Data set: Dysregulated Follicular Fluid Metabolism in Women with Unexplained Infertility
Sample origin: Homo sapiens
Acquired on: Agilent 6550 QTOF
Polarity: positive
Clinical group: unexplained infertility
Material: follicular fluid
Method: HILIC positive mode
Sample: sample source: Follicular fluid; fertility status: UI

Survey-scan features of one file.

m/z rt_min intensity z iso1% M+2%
146.9783 11.36 4.9e3 - - -
232.1158 11.36 3.3e3 - - -
316.1733 11.36 2.4e3 - - -
295.1638 11.36 2.2e3 - - -
340.1521 11.36 1.6e3 - - -
210.1323 11.36 1.6e3 - - -
265.0007 11.36 1.6e3 - - -
610.7449 11.36 1.6e3 - - -
325.1782 11.36 1.5e3 - - -
185.1364 11.36 1.3e3 - - -
137.0674 11.36 1.2e3 - - -
318.9004 11.36 1.2e3 - - -
370.1939 11.36 1.2e3 - - -
410.2345 11.36 1.1e3 - - -
377.1309 11.36 1.1e3 - - -
490.2277 11.36 1.1e3 - - -
280.1357 11.41 6.2e3 - - -
252.0851 11.41 3.0e3 - - -
105.9522 11.41 2.8e3 - - -
325.1418 11.41 1.9e3 - - -
109.0748 11.41 1.7e3 - - -
303.1342 11.41 1.6e3 - - -
107.0482 11.41 1.4e3 - - -
172.1496 11.41 1.3e3 - - -
481.2474 11.41 1.2e3 - - -
534.7523 11.41 1.1e3 - - -
293.1843 11.41 1.0e3 - - -
216.0843 11.51 7.2e3 - - -
132.0638 11.51 6.1e3 - - -
302.1566 11.51 5.9e3 1 34 -
292.9466 11.51 3.0e3 - - -
100.0777 11.51 2.4e3 - - -
335.1786 11.51 2.3e3 - - -
410.2086 11.51 1.5e3 - - -
260.1097 11.51 1.5e3 - - -
576.9209 11.51 1.2e3 - - -
505.2750 11.51 1.1e3 - - -
224.0898 11.57 7.5e3 - - -
460.2138 11.57 2.7e3 - - -
381.1844 11.57 2.4e3 - - -
153.0643 11.57 2.0e3 - - -
104.0688 11.57 1.2e3 - - -
328.1678 11.57 1.1e3 - - -
120.0495 11.57 9.1e2 - - -
226.1081 11.65 3.6e3 - - -
256.1202 11.65 3.2e3 - - -
136.0593 11.65 2.6e3 - - -
261.0562 11.65 1.8e3 - - -
450.1730 11.65 1.7e3 - - -
396.2151 11.65 1.3e3 - - -
312.1617 11.65 1.2e3 - - -
229.1148 11.65 1.1e3 - - -
145.0961 11.65 1.0e3 - - -
377.1831 11.65 9.9e2 - - -
142.9996 11.70 3.7e3 - - -
365.1874 11.70 2.2e3 - - -
572.7946 11.70 2.0e3 - - -
420.1930 11.70 1.9e3 - - -
512.7722 11.70 1.3e3 - - -
690.8616 11.70 1.2e3 - - -
319.1624 11.70 1.0e3 - - -
594.7765 11.78 2.5e3 - - -
253.0127 11.78 2.1e3 - - -
714.7315 11.78 2.0e3 - - -
247.0403 11.78 1.6e3 - - -
160.1075 11.78 1.5e3 - - -
451.2524 11.78 1.1e3 - - -
188.0339 11.78 1.1e3 - - -
583.2495 11.78 9.1e2 - - -
183.1107 11.78 8.4e2 - - -
496.8027 11.84 6.8e3 - - -
585.2649 11.84 4.6e3 1 40 -
373.2409 11.84 3.2e3 - - -
155.0458 11.84 2.2e3 - - -
303.0930 11.84 2.1e3 - - -
184.0590 11.84 2.1e3 - - -
376.1864 11.84 1.9e3 - - -
239.1452 11.84 1.7e3 - - -
267.1108 11.84 1.4e3 - - -
244.1261 11.92 6.9e3 1 22 -
349.1576 11.92 6.4e3 - - -
296.0993 11.92 5.0e3 - - -
474.8204 11.92 4.0e3 - - -
274.1252 11.92 2.1e3 - - -
227.1010 11.92 2.0e3 - - -
519.2914 11.92 1.2e3 - - -
247.1635 11.92 1.2e3 - - -
361.1548 11.92 1.0e3 - - -
277.1164 11.97 4.5e3 - - -
241.0790 11.97 2.9e3 - - -
100.0811 11.97 2.1e3 - - -
331.1841 11.97 1.9e3 - - -
129.9924 11.97 1.7e3 - - -
331.1454 11.97 1.0e3 - - -
242.1009 12.05 7.6e3 - - -
354.8633 12.05 5.5e3 - - -
362.1702 12.05 4.9e3 - - -
157.1351 12.05 2.1e3 - - -
335.1736 12.05 1.8e3 - - -
850.6595 12.05 1.1e3 - - -
319.1665 12.05 1.0e3 - - -
490.2282 12.05 9.4e2 - - -
240.0848 12.11 3.6e3 - - -
344.1637 12.11 2.6e3 - - -
126.1262 12.11 2.0e3 - - -
440.2197 12.11 1.6e3 - - -
358.8340 12.11 1.4e3 - - -
260.1081 12.11 1.3e3 - - -
417.2120 12.11 1.1e3 - - -
588.7630 12.11 1.0e3 - - -
114.0538 12.19 8.1e3 - - -
339.1917 12.19 2.2e3 - - -
201.0415 12.19 2.2e3 - - -
246.0939 12.19 1.6e3 - - -
730.7012 12.19 1.6e3 - - -
162.0635 12.19 1.5e3 - - -
155.1165 12.19 1.5e3 - - -
156.1098 12.19 1.3e3 - - -
202.0801 12.25 4.8e3 - - -
614.3121 12.25 3.5e3 - - -
254.1411 12.25 2.3e3 - - -
279.0962 12.25 1.6e3 - - -
176.1014 12.25 1.3e3 - - -
708.7194 12.25 1.2e3 - - -
534.7528 12.25 9.5e2 - - -
260.0719 12.31 5.2e3 - - -
220.0789 12.31 4.7e3 - - -
301.0769 12.31 3.7e3 - - -
174.0756 12.31 2.4e3 - - -
440.2466 12.31 2.1e3 - - -
314.1569 12.31 2.1e3 - - -
361.1041 12.31 1.1e3 - - -
202.0491 12.31 1.1e3 - - -
261.1462 12.31 1.0e3 - - -
202.2256 12.31 9.4e2 - - -
224.0897 12.37 6.9e3 - - -
232.1161 12.37 2.3e3 - - -
110.0347 12.37 2.3e3 - - -
228.0964 12.37 1.6e3 - - -
198.0769 12.37 1.6e3 - - -
136.0392 12.37 1.4e3 - - -
490.7885 12.37 1.2e3 - - -
222.1102 12.44 5.9e3 - - -
194.9707 12.44 3.0e3 - - -
328.1032 12.44 1.3e3 - - -
135.0515 12.44 1.3e3 - - -
194.1152 12.51 8.2e3 - - -
256.0790 12.51 8.1e3 - - -
238.0686 12.51 7.4e3 - - -
196.0585 12.51 4.2e3 - - -
330.0567 12.51 2.7e3 - - -
287.1207 12.51 2.6e3 - - -
413.1012 12.51 2.2e3 - - -
293.1836 12.51 1.1e3 - - -
447.2242 12.51 1.1e3 - - -
390.9228 12.51 9.7e2 - - -
305.1129 12.51 9.2e2 - - -
126.0534 12.56 8.1e3 - - -
160.1102 12.56 6.4e3 - - -
226.0693 12.56 3.5e3 - - -
304.1482 12.56 3.3e3 1 35 -
143.0798 12.56 2.8e3 - - -
220.0612 12.56 2.5e3 - - -
144.0787 12.56 2.1e3 - - -
194.0815 12.56 1.6e3 - - -
306.1511 12.64 4.5e3 - - -
278.1034 12.64 1.7e3 - - -
174.0818 12.64 1.4e3 - - -
223.1123 12.64 1.2e3 - - -
182.0425 12.71 6.1e3 - - -
288.1415 12.71 3.4e3 - - -
171.0770 12.71 3.3e3 - - -
382.1969 12.71 2.7e3 - - -
452.8388 12.71 2.5e3 - - -
304.0946 12.71 2.0e3 - - -
186.0725 12.71 1.6e3 - - -
278.1213 12.71 1.5e3 - - -
108.0432 12.71 1.2e3 - - -
456.9622 12.71 1.1e3 - - -
337.0063 12.71 1.0e3 - - -
120.0639 12.78 5.2e3 - - -
100.0812 12.78 2.1e3 - - -
233.0613 12.78 1.8e3 - - -
692.7498 12.78 1.4e3 - - -
272.1198 12.78 1.3e3 - - -
268.1164 12.78 1.0e3 - - -
197.0512 12.84 6.1e3 - - -
343.0605 12.84 4.8e3 - - -
297.1042 12.84 1.5e3 - - -
314.0828 12.84 1.5e3 - - -
184.0713 12.93 8.0e3 - - -
246.1312 12.93 2.9e3 - - -
151.0854 12.93 2.3e3 - - -
103.1297 12.93 1.8e3 - - -
274.1350 12.93 1.7e3 - - -
152.0469 12.93 1.5e3 - - -
131.1606 12.93 1.4e3 - - -
402.8361 12.93 1.4e3 - - -
248.0572 12.93 1.3e3 - - -
296.1224 12.98 8.4e3 - - -
188.0913 12.98 7.4e3 - - -
243.0954 12.98 4.2e3 - - -
495.2630 12.98 4.1e3 - - -
100.0760 12.98 3.1e3 - - -
323.1750 12.98 2.9e3 - - -
173.0899 12.98 2.6e3 - - -
424.1265 12.98 2.3e3 - - -
418.1179 12.98 2.0e3 - - -
197.0905 12.98 2.0e3 - - -
550.1409 12.98 1.9e3 - - -
242.1130 12.98 1.8e3 - - -
327.1272 12.98 1.8e3 - - -
251.1006 12.98 1.7e3 - - -
380.8543 12.98 1.7e3 - - -
176.0530 12.98 1.5e3 - - -
188.0341 12.98 1.3e3 - - -
179.0800 12.98 1.2e3 - - -
265.1528 12.98 9.4e2 - - -
252.1044 13.06 1.4e3 - - -
333.1749 13.06 1.4e3 - - -
245.1253 13.06 1.3e3 - - -
427.2196 13.06 1.2e3 - - -
160.1292 13.12 1.5e3 - - -
377.1840 13.12 1.2e3 - - -
100.0380 13.19 7.2e3 - - -
143.1161 13.19 2.7e3 - - -
232.0792 13.19 2.6e3 - - -
290.0797 13.19 2.4e3 - - -
215.1367 13.19 2.0e3 - - -
294.1476 13.19 1.9e3 - - -
333.1809 13.19 1.7e3 - - -
215.0989 13.19 1.6e3 - - -
477.2519 13.19 1.5e3 - - -
319.1651 13.19 1.3e3 - - -
389.1815 13.19 1.1e3 - - -
158.1159 13.25 7.9e3 - - -
133.0596 13.25 6.3e3 - - -
277.0980 13.25 5.4e3 - - -
226.0668 13.25 4.0e3 - - -
259.0905 13.25 3.9e3 - - -
332.8818 13.25 3.7e3 - - -
106.0488 13.25 3.3e3 - - -
259.1247 13.25 3.0e3 - - -
112.1107 13.25 2.1e3 - - -
313.1402 13.25 1.8e3 - - -
233.1111 13.33 3.6e3 - - -
231.0940 13.33 3.2e3 - - -
347.1223 13.33 3.0e3 - - -
246.0777 13.33 2.8e3 - - -
347.1381 13.33 2.3e3 - - -
233.0817 13.33 1.7e3 - - -
187.0766 13.33 1.6e3 - - -
305.1125 13.33 1.3e3 - - -
346.1408 13.39 7.9e3 - - -
289.1190 13.39 7.4e3 - - -
310.9732 13.39 7.1e3 - - -
361.0925 13.39 5.4e3 - - -
598.9577 13.39 5.0e3 - - -
132.1003 13.39 4.2e3 - - -
121.0326 13.39 3.7e3 - - -
169.0335 13.39 3.7e3 - - -
360.1569 13.39 3.6e3 - - -
244.1153 13.39 2.9e3 - - -
430.9297 13.39 2.5e3 - - -
440.2197 13.39 2.2e3 - - -
335.1709 13.39 2.0e3 - - -
228.1216 13.39 1.9e3 - - -
193.0520 13.39 1.9e3 - - -
339.1562 13.39 1.7e3 - - -
424.9140 13.39 1.7e3 - - -
469.1315 13.39 1.5e3 - - -
328.1716 13.39 1.2e3 - - -
538.3019 13.39 1.1e3 - - -
451.2193 13.48 6.3e3 - - -
454.1182 13.48 5.0e3 - - -
161.0439 13.48 3.8e3 - - -
429.1178 13.48 3.0e3 - - -
163.0408 13.48 2.9e3 - - -
308.1300 13.48 2.8e3 - - -
325.1394 13.48 2.8e3 - - -
229.0968 13.48 1.7e3 - - -
141.0352 13.48 1.6e3 - - -
427.2121 13.48 1.4e3 - - -
459.1810 13.48 1.3e3 - - -
391.1672 13.54 8.0e3 - - -
291.1317 13.54 4.2e3 - - -
246.1052 13.54 3.8e3 - - -
492.2444 13.54 3.5e3 - - -
119.0145 13.54 3.5e3 - - -
114.0639 13.54 3.4e3 - - -
291.0965 13.54 3.1e3 - - -
340.1211 13.54 3.0e3 - - -
290.1198 13.54 2.6e3 - - -
173.0620 13.54 2.6e3 - - -
192.0797 13.54 2.5e3 - - -
148.1107 13.54 2.4e3 - - -
304.0796 13.54 2.3e3 - - -
522.2591 13.54 2.2e3 - - -
344.1293 13.54 2.1e3 - - -
237.0239 13.54 1.9e3 - - -
431.1900 13.54 1.9e3 - - -
341.1352 13.54 1.8e3 - - -
507.2888 13.54 1.7e3 - - -
179.0515 13.54 1.7e3 - - -
377.1321 13.54 1.6e3 - - -
174.0782 13.54 1.5e3 - - -
310.1809 13.54 1.5e3 - - -
582.3213 13.54 1.5e3 - - -
467.2631 13.54 1.5e3 - - -
378.1655 13.54 1.4e3 - - -
447.2237 13.54 1.4e3 - - -
438.2671 13.54 1.4e3 - - -
370.1995 13.54 1.3e3 - - -
437.2023 13.62 7.7e3 1 28 -
338.1703 13.62 7.4e3 - - -
309.0949 13.62 7.0e3 - - -
330.1448 13.62 6.4e3 1 27 -
202.0805 13.62 6.4e3 - - -
480.2445 13.62 6.1e3 1 33 -
247.1076 13.62 6.0e3 - - -
307.0929 13.62 5.3e3 - - -
404.1435 13.62 4.8e3 - - -
426.2178 13.62 4.6e3 - - -
411.1075 13.62 2.9e3 - - -
335.1759 13.62 2.3e3 - - -
401.1815 13.62 2.3e3 - - -
162.0693 13.62 2.2e3 - - -
220.1148 13.62 2.2e3 - - -
301.1173 13.62 2.1e3 - - -
344.0891 13.62 2.1e3 - - -
497.2542 13.62 2.1e3 - - -
508.2393 13.62 2.1e3 - - -
567.2769 13.62 1.9e3 - - -
396.2236 13.62 1.8e3 - - -
340.1514 13.62 1.7e3 - - -
490.2287 13.62 1.6e3 - - -
138.0260 13.62 1.6e3 - - -
563.2814 13.62 1.6e3 - - -
495.2885 13.62 1.6e3 - - -
524.2832 13.62 1.5e3 - - -
466.2315 13.62 1.5e3 - - -
441.2415 13.62 1.5e3 - - -
470.2457 13.62 1.5e3 - - -
581.2949 13.62 1.4e3 - - -
566.3250 13.62 1.1e3 - - -
304.1474 13.68 8.3e3 1 23 -
407.0205 13.68 5.4e3 - - -
413.0362 13.68 5.3e3 - - -
532.9935 13.68 5.3e3 - - -
270.0979 13.68 5.1e3 - - -
440.2459 13.68 5.0e3 - - -
462.1893 13.68 4.6e3 - - -
369.1835 13.68 4.5e3 - - -
526.9775 13.68 3.9e3 - - -
259.1082 13.68 3.8e3 - - -
303.1302 13.68 3.5e3 - - -
432.1482 13.68 3.3e3 - - -
144.1002 13.68 3.0e3 - - -
510.2554 13.68 3.0e3 - - -
315.0256 13.68 2.9e3 - - -
610.3151 13.68 2.9e3 - - -
267.1335 13.68 2.6e3 - - -
417.1760 13.68 2.5e3 - - -
403.1966 13.68 2.4e3 - - -
469.2471 13.68 2.2e3 - - -
232.0894 13.68 2.1e3 - - -
504.2438 13.68 2.1e3 - - -
613.1537 13.68 1.9e3 - - -
256.0909 13.68 1.9e3 - - -
652.9509 13.68 1.9e3 - - -
636.3334 13.68 1.8e3 - - -
624.3330 13.68 1.7e3 - - -
404.1966 13.68 1.7e3 - - -
474.2329 13.68 1.6e3 - - -
622.3184 13.68 1.4e3 - - -
455.2660 13.68 1.4e3 - - -
483.0140 13.68 1.4e3 - - -
540.2835 13.68 1.4e3 - - -
331.0909 13.68 1.3e3 - - -
287.1031 13.68 1.2e3 - - -
585.2648 13.68 1.2e3 - - -
407.1552 13.68 1.2e3 - - -
737.1381 13.76 5.9e3 - - -
496.2415 13.76 5.1e3 - - -
511.0092 13.76 4.8e3 - - -
437.2380 13.76 4.5e3 - - -
759.1187 13.76 3.8e3 - - -
258.1075 13.76 3.7e3 - - -
385.0453 13.76 3.1e3 - - -
553.2962 13.76 2.7e3 - - -
646.9345 13.76 2.5e3 - - -
242.1011 13.76 2.4e3 - - -
465.2399 13.76 2.1e3 - - -
766.8922 13.76 2.0e3 - - -
357.1656 13.76 1.9e3 - - -
278.1018 13.76 1.8e3 - - -
630.9613 13.76 1.5e3 - - -
579.3115 13.76 1.2e3 - - -
566.3005 13.76 1.2e3 - - -
287.1312 13.76 1.1e3 - - -
